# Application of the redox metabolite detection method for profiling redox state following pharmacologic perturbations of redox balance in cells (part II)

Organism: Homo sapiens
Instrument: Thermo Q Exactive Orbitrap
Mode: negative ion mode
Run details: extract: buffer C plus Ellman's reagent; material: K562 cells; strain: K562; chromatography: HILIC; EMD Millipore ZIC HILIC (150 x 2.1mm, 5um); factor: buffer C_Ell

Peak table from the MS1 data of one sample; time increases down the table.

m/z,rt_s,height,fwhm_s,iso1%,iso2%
135.945,5,5.9e5,12,-,-
100.986,27,3.8e5,14,-,-
100.986,33,4.0e5,6,-,-
146.966,36,3.0e5,63,-,-
81.046,39,6.7e5,21,-,-
117.929,39,4.3e5,9,-,-
143.108,41,6.5e5,18,-,-
114.934,47,3.3e5,57,-,-
130.931,48,9.1e4,94,-,-
278.829,50,6.1e4,7,-,-
117.929,50,9.8e5,23,7,-
134.895,50,8.8e5,6,-,-
216.854,50,7.3e5,6,-,-
165.935,50,4.3e5,6,-,-
137.940,50,4.1e5,81,-,-
138.911,50,3.7e5,51,-,-
107.942,50,3.4e5,20,-,-
161.914,50,2.7e5,6,-,-
136.892,50,2.5e5,7,-,-
256.846,50,2.5e5,5,-,-
118.927,50,2.3e5,47,-,-
294.831,50,2.0e5,3,20,-
86.000,50,1.7e5,20,-,-
217.854,50,1.7e5,6,-,-
201.906,50,1.6e5,10,-,-
125.929,50,1.4e5,6,-,-
159.948,50,1.3e5,20,-,-
107.036,50,1.3e5,6,-,-
135.895,50,1.2e5,7,-,-
94.005,50,1.1e5,7,-,-
316.891,50,1.0e5,44,-,-
214.859,50,1.0e5,6,-,-
99.926,50,9.7e4,53,-,-
272.883,50,8.5e4,9,-,-
131.950,50,7.3e4,23,-,-
115.921,50,6.6e4,7,-,-
328.017,50,6.0e4,16,-,-
337.050,50,5.7e4,7,-,-
300.810,50,5.7e4,14,-,-
156.921,51,1.2e5,56,-,-
178.903,54,2.4e5,57,-,-
100.986,56,3.7e5,23,-,-
135.971,57,2.5e5,54,-,-
195.906,57,1.2e5,54,-,-
194.906,59,7.5e5,54,-,-
133.945,61,7.0e5,18,-,-
165.935,61,1.0e5,10,-,-
117.929,68,6.1e5,17,-,-
244.875,72,1.7e5,56,-,-
284.868,72,8.2e4,55,-,-
260.849,72,6.8e4,56,-,-
81.046,74,7.2e5,37,-,-
334.897,74,8.3e4,32,-,-
310.878,81,8.5e4,42,-,-
294.904,85,1.3e5,33,-,-
100.986,87,3.9e5,33,-,-
290.945,87,6.4e4,43,-,-
228.932,89,3.3e5,42,-,-
122.968,89,3.2e5,39,-,-
133.945,92,3.7e5,15,-,-
272.019,92,6.4e4,27,-,-
87.725,96,8.7e5,6,-,-
834.532,96,8.1e5,6,-,-
883.540,96,7.8e5,11,-,-
746.517,96,7.6e5,9,-,-
836.550,96,7.2e5,6,-,-
134.895,96,5.0e5,24,-,-
833.520,96,4.8e5,9,-,-
819.525,96,4.2e5,13,-,-
720.501,96,3.6e5,9,-,-
465.305,96,3.6e5,5,43,-
280.135,96,2.6e5,9,-,-
393.769,96,1.5e5,8,-,-
463.265,96,1.3e5,5,-,-
379.754,96,8.2e4,8,-,-
689.500,96,8.1e4,6,-,-
221.155,96,8.0e4,5,-,-
465.289,96,7.2e4,9,-,-
425.258,96,6.0e4,6,-,-
255.124,96,5.9e4,3,-,-
287.645,96,5.9e4,5,-,-
852.517,98,1.0e6,11,46,-
87.837,98,9.6e5,15,-,-
742.543,98,9.0e5,36,56,24
722.517,98,8.5e5,11,29,-
760.517,98,8.4e5,11,41,-
788.549,98,6.8e5,9,-,-
764.527,98,6.2e5,9,-,-
287.143,98,4.5e5,6,-,-
714.511,98,4.5e5,15,-,-
365.343,98,4.2e5,8,-,-
633.368,98,4.0e5,8,37,27
870.590,98,3.1e5,8,-,-
274.125,98,3.0e5,10,-,-
635.419,98,2.6e5,11,-,-
272.119,98,2.4e5,5,-,-
609.344,98,1.8e5,9,-,-
698.517,98,1.7e5,6,-,-
684.265,98,1.4e5,9,-,-
505.354,98,1.3e5,9,-,-
